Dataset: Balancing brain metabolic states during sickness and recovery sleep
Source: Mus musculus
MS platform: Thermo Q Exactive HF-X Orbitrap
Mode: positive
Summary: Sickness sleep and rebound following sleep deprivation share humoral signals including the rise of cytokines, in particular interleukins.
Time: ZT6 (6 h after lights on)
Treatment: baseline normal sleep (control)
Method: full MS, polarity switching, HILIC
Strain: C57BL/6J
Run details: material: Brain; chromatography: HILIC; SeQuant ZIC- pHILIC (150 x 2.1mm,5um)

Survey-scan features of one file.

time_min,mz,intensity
4.69,83.0552,1.4e5
4.69,423.2059,1.2e5
4.70,136.0637,2.9e5
4.70,154.0924,2.6e5
4.70,256.1469,2.2e5
4.70,136.1122,1.3e5
4.70,154.1122,1.3e5
4.72,137.0681,1.0e6
4.72,137.0938,9.3e5
4.72,137.0848,4.8e5
4.72,304.2994,4.4e5
4.72,139.1117,2.7e5
4.72,514.2093,2.1e5
4.72,462.2924,1.8e5
4.74,135.1515,2.9e5
4.74,178.1075,1.3e5
4.76,456.2456,4.1e5
4.76,455.2494,1.3e5
4.78,182.1604,1.4e6
4.78,528.2618,4.8e5
4.78,401.1435,1.3e5
4.78,244.1329,1.3e5
4.78,229.1432,1.2e5
4.80,85.0760,1.5e6
4.80,125.0362,2.5e5
4.80,488.1765,1.5e5
4.82,126.1025,3.5e5
4.82,167.1066,2.9e5
4.82,402.1398,2.8e5
4.82,138.1024,1.5e5
4.84,140.0816,3.5e5
4.84,263.0362,1.4e5
4.87,349.0922,1.7e5
4.91,222.1334,2.5e5
4.93,85.0759,2.1e6
4.93,103.0865,5.9e5
4.93,212.1204,3.1e5
4.93,87.0553,2.6e5
4.93,128.0818,2.4e5
4.99,98.0712,1.4e6
4.99,112.0869,1.2e6
4.99,101.0709,1.1e6
4.99,110.0712,8.7e5
4.99,122.0712,7.1e5
4.99,97.0760,6.3e5
4.99,140.0818,5.4e5
4.99,111.0916,3.7e5
4.99,163.0977,3.3e5
5.01,212.0712,3.9e5
5.03,244.2269,1.3e5
5.04,212.1042,1.9e5
5.06,176.1083,5.3e5
5.06,212.0890,4.6e5
5.10,111.0810,3.0e6
5.10,112.0869,1.3e6
5.10,110.0712,8.3e5
5.10,175.1163,7.2e5
5.10,125.0821,5.0e5
5.10,136.0868,4.2e5
5.10,163.0977,3.4e5
5.10,138.0661,3.0e5
5.10,126.0661,3.0e5
5.10,148.0868,3.0e5
5.10,127.0501,1.6e5
5.10,98.0600,1.2e5
5.12,170.0924,1.9e5
5.14,135.1015,2.9e6
5.16,140.0793,8.3e5
5.16,129.1074,3.4e5
5.16,166.0862,2.6e5
5.16,199.1163,1.8e5
5.16,167.1008,1.4e5
5.16,212.1490,1.3e5
5.18,129.1030,7.4e5
5.18,158.0898,6.1e5
5.18,123.0664,4.5e5
5.18,179.0926,3.7e5
5.18,351.2191,2.2e5
5.18,213.1847,1.5e5
5.18,120.0807,1.3e5
5.20,83.0603,2.7e6
5.20,101.0709,1.9e6
5.20,103.0865,1.8e6
5.20,98.0712,1.7e6
5.20,112.0868,1.5e6
5.20,99.0552,9.6e5
5.20,110.0712,8.1e5
5.20,97.0760,6.5e5
5.20,140.0817,6.4e5
5.20,122.0712,5.7e5
5.20,76.0393,4.8e5
5.20,87.0552,4.3e5
5.20,128.1184,4.0e5
5.20,212.1187,3.9e5
5.20,115.0865,3.9e5
5.20,117.0658,2.9e5
5.20,110.0777,2.9e5
5.20,101.0345,2.8e5
5.20,126.0662,2.7e5
5.20,167.0926,2.7e5
5.20,154.0974,2.5e5
5.20,98.0777,2.4e5
5.20,174.1127,1.9e5
5.20,130.0974,1.6e5
5.20,127.0979,1.5e5
5.20,196.0637,1.2e5
5.22,387.2006,4.7e5
5.22,674.5045,1.9e5
5.22,702.5358,1.6e5
5.22,254.0905,1.5e5
5.22,125.0597,1.2e5
5.23,176.1170,9.2e5
5.23,152.1075,8.5e5
5.23,176.1179,8.5e5
5.23,114.0726,8.2e5
5.23,176.1332,7.5e5
5.23,176.1192,4.8e5
5.23,217.1399,3.3e5
5.23,174.1068,3.0e5
5.23,370.3673,2.4e5
5.23,646.4734,1.3e5
5.23,447.3463,1.3e5
5.23,176.1224,1.3e5
5.23,244.1180,1.2e5
5.25,176.0955,5.9e5
5.25,412.2024,3.8e5
5.25,414.2445,3.5e5
5.25,129.1168,3.5e5
5.25,339.3446,2.9e5
5.25,215.0941,2.2e5
5.25,176.1216,1.3e5
5.25,193.1587,1.2e5
5.27,176.1281,1.6e5
5.27,100.0933,1.5e5
5.27,244.1330,1.4e5
5.27,176.1016,1.2e5
5.29,98.0712,2.1e6
5.29,140.0817,9.2e5
5.29,84.0556,9.0e5
5.29,73.0760,8.1e5
5.29,165.0770,4.1e5
5.29,152.0818,3.5e5
5.29,71.0491,3.5e5
5.29,149.0822,3.2e5
5.29,128.0818,2.6e5
5.29,191.0926,1.6e5
5.31,113.0708,4.5e5
5.31,167.0815,1.5e5
5.33,132.1018,1.9e6
5.33,212.0694,4.6e5
5.33,400.2436,2.1e5
5.33,182.0923,1.4e5
5.35,254.1231,4.8e5
5.35,212.1212,3.5e5
5.37,237.0967,1.0e6
5.37,169.0842,3.5e5
5.39,219.0861,1.7e6
5.39,365.2066,2.3e5
5.40,88.0823,1.2e5
5.42,85.0760,1.9e6
5.42,103.0865,4.8e5
5.44,212.1488,1.2e5
5.52,212.1200,4.5e5
5.54,259.0785,2.6e5
5.56,112.0869,1.8e6
5.56,73.0760,1.1e6
5.56,140.0818,1.0e6
5.56,84.0556,8.8e5
5.56,110.0712,6.5e5
5.56,179.0927,5.9e5
5.56,97.0760,5.9e5
5.56,165.0771,4.4e5
5.56,126.0662,4.4e5
5.56,136.0869,3.9e5
5.56,138.0661,3.4e5
5.56,170.0923,3.1e5
5.56,117.0658,2.8e5
5.56,100.0505,2.1e5
5.56,184.1080,2.1e5
5.56,130.0971,1.9e5
5.56,131.0814,1.5e5
5.56,188.0924,1.5e5
5.56,183.1240,1.3e5
5.58,153.1314,1.3e5
5.59,602.4618,1.5e5
5.59,340.1598,1.5e5
5.59,228.2683,1.2e5
5.61,123.0665,6.4e5
5.61,280.1388,5.6e5
5.61,344.3518,3.3e5
5.65,98.0713,2.6e6
5.65,112.0869,1.4e6
5.65,140.0818,8.6e5
5.65,84.0556,6.0e5
5.65,97.0760,5.2e5
5.65,110.0713,5.1e5
5.65,163.0978,3.5e5
5.65,154.0975,3.2e5
5.65,164.0929,2.6e5
5.65,167.0927,2.6e5
5.65,111.0917,2.1e5
5.65,125.0597,1.4e5
5.67,122.0811,2.0e6
5.67,342.2019,2.5e5
5.67,204.0531,1.2e5
5.69,714.4680,2.9e6
5.69,473.1912,3.4e5
5.69,285.2978,3.0e5
5.69,282.2787,1.4e5
5.71,381.0705,2.1e5
5.73,212.0889,6.3e5
5.73,313.9828,1.7e5
5.73,223.0634,1.3e5
5.86,212.0979,1.4e6
5.86,212.1190,4.7e5
5.86,165.0910,1.3e5
5.88,212.0696,5.5e5
5.88,103.0866,1.8e5
5.88,156.9906,1.4e5
5.90,120.1018,1.6e5
5.92,139.1158,3.4e5
5.94,135.1015,2.9e6
5.94,210.1336,2.4e6
5.94,112.0869,1.9e6
5.94,73.0760,1.6e6
5.94,140.0818,1.0e6
5.94,110.0712,6.4e5
5.94,97.0760,5.6e5
5.94,117.0658,5.3e5
5.94,84.0556,5.0e5
5.94,126.0662,4.9e5
5.94,102.0662,4.8e5
5.94,89.0709,4.4e5
5.94,122.0713,3.8e5
5.94,136.0869,3.0e5
5.94,145.0972,2.8e5
5.94,85.0760,2.7e5
5.94,131.0815,2.5e5
5.94,100.0393,1.8e5
5.94,148.0869,1.5e5
5.94,206.1029,1.4e5
5.94,202.1075,1.3e5
5.94,101.0345,1.2e5
5.97,215.0941,2.8e5
5.99,180.1455,4.1e5
5.99,164.0917,3.3e5
6.01,212.0891,9.4e5
6.01,212.0693,7.1e5
6.01,139.1056,6.3e5
6.01,139.1120,2.6e5
6.01,212.1121,1.7e5
6.03,190.1073,2.9e6
6.03,204.1230,2.0e5
6.05,140.0105,1.5e5
6.07,83.0603,1.3e6
6.07,73.0760,1.2e6
6.07,212.1186,6.2e5
6.07,84.0556,4.0e5
6.07,212.0758,1.5e5
6.07,85.0760,1.5e5
6.09,122.0811,2.4e6
6.09,132.1019,2.1e6
6.09,152.1281,1.6e6
6.09,319.1148,2.1e5
6.11,98.0712,1.9e6
6.11,112.0868,1.0e6
6.11,140.0817,5.6e5
6.11,144.1383,3.3e5
6.11,156.0768,2.5e5
6.11,97.0760,2.4e5
6.11,104.0624,1.6e5
6.13,135.1015,2.9e6
6.14,223.0340,5.6e5
6.14,279.0293,1.8e5
6.16,139.0503,4.8e5
6.16,304.1152,3.6e5
6.18,122.0811,2.4e6
6.18,104.0618,1.8e5
6.22,83.0603,1.3e6
6.22,226.1800,1.3e5
6.24,210.1336,2.6e6
6.26,609.4790,1.4e5
6.28,146.9803,5.6e5
6.28,139.1065,5.3e5
6.28,637.5101,2.1e5
6.28,137.1123,1.6e5
6.30,350.2063,5.0e5
6.30,147.0804,2.2e5
6.30,114.0933,1.4e5
6.31,135.1015,3.0e6
6.31,339.1636,8.6e5
6.31,83.0595,2.3e5
6.31,212.0778,1.8e5
6.31,138.1220,1.6e5
6.31,200.2371,1.4e5
6.33,377.2502,3.7e5
6.33,155.1066,3.2e5
6.33,74.0866,2.8e5
6.33,217.0963,1.5e5
6.35,139.1208,1.7e6
6.35,86.0600,1.3e6
6.35,91.1069,5.3e5
6.35,139.1229,4.9e5
6.35,174.1488,1.9e5
6.35,665.5414,1.4e5
6.35,97.0760,1.2e5
6.35,473.1909,1.2e5
6.37,250.9876,1.5e5
6.37,172.1331,1.4e5
6.37,180.1018,1.4e5
6.37,236.0729,1.3e5
6.39,139.1323,6.6e5
6.39,183.1379,1.3e5
6.39,123.0844,1.2e5
6.39,85.0508,1.2e5
6.41,135.1015,3.0e6
6.41,166.0974,8.6e5
6.43,125.1073,2.1e5
6.45,239.1059,2.7e5
6.45,277.1988,1.3e5
6.47,356.1164,4.1e5
6.47,226.1073,2.3e5
6.47,262.1435,1.7e5
6.47,212.1126,1.6e5
6.47,209.1537,1.3e5
6.47,333.1685,1.3e5
6.48,165.0909,1.5e5
6.48,174.1600,1.5e5
6.50,155.0750,1.8e6
6.50,156.0885,9.1e5
6.50,137.0452,6.1e5
6.50,234.0492,3.0e5
6.50,117.0909,2.5e5
6.50,111.0591,1.9e5
6.50,225.1232,1.2e5
6.50,158.1175,1.2e5
6.52,122.0811,2.3e6
6.52,140.0443,5.9e5
6.52,91.0397,4.1e5
6.52,157.0645,1.8e5
6.52,108.0105,1.5e5
6.54,107.0654,1.0e6
6.54,212.0891,9.6e5
6.54,157.0714,9.6e5
6.54,126.0549,2.2e5
6.54,108.0599,1.6e5
6.56,222.1252,6.5e5
6.56,367.1594,5.4e5
6.56,394.2034,2.8e5
6.56,222.1125,2.4e5
6.56,136.1121,1.3e5
6.56,138.0352,1.3e5
6.56,150.1124,1.2e5
6.58,156.0759,7.0e5
6.58,138.0521,1.2e5
6.60,135.1015,2.9e6
6.60,156.0748,1.4e6
6.60,156.0767,6.5e5
6.60,156.0572,5.6e5
6.60,156.0783,3.1e5
6.60,73.0760,2.6e5
6.62,250.0507,8.3e5
6.62,445.1642,2.2e5
6.62,235.0802,1.7e5
6.62,392.2871,1.2e5
6.64,152.1281,1.5e6
6.67,234.0769,2.5e6
6.67,315.1580,8.1e5
6.67,424.1857,1.8e5
6.69,122.0811,2.3e6
6.69,126.0539,1.8e5
6.71,135.1015,2.8e6
6.71,379.0548,3.2e5
6.71,246.1334,1.7e5
6.71,396.0815,1.3e5
6.73,119.0855,6.5e5
6.73,98.0713,5.8e5
6.73,112.0869,4.2e5
6.73,140.0818,2.5e5
6.73,126.0661,1.7e5
6.73,138.0661,1.3e5
6.75,100.0392,1.4e5
6.77,158.0811,2.9e5
6.77,193.0947,2.0e5
6.79,140.1433,1.2e6
6.79,155.0702,2.2e5
6.79,178.1074,2.2e5
6.81,212.0695,9.2e5
6.81,312.9865,3.1e5
6.81,391.9599,3.0e5
6.81,198.0972,1.6e5
6.81,394.0456,1.5e5
6.81,315.9798,1.5e5
6.81,210.1125,1.3e5
6.82,313.9828,1.3e6
6.82,295.9724,2.2e5
6.82,318.9383,1.7e5
6.82,164.9706,1.3e5
6.82,417.9565,1.3e5
6.82,495.9340,1.2e5
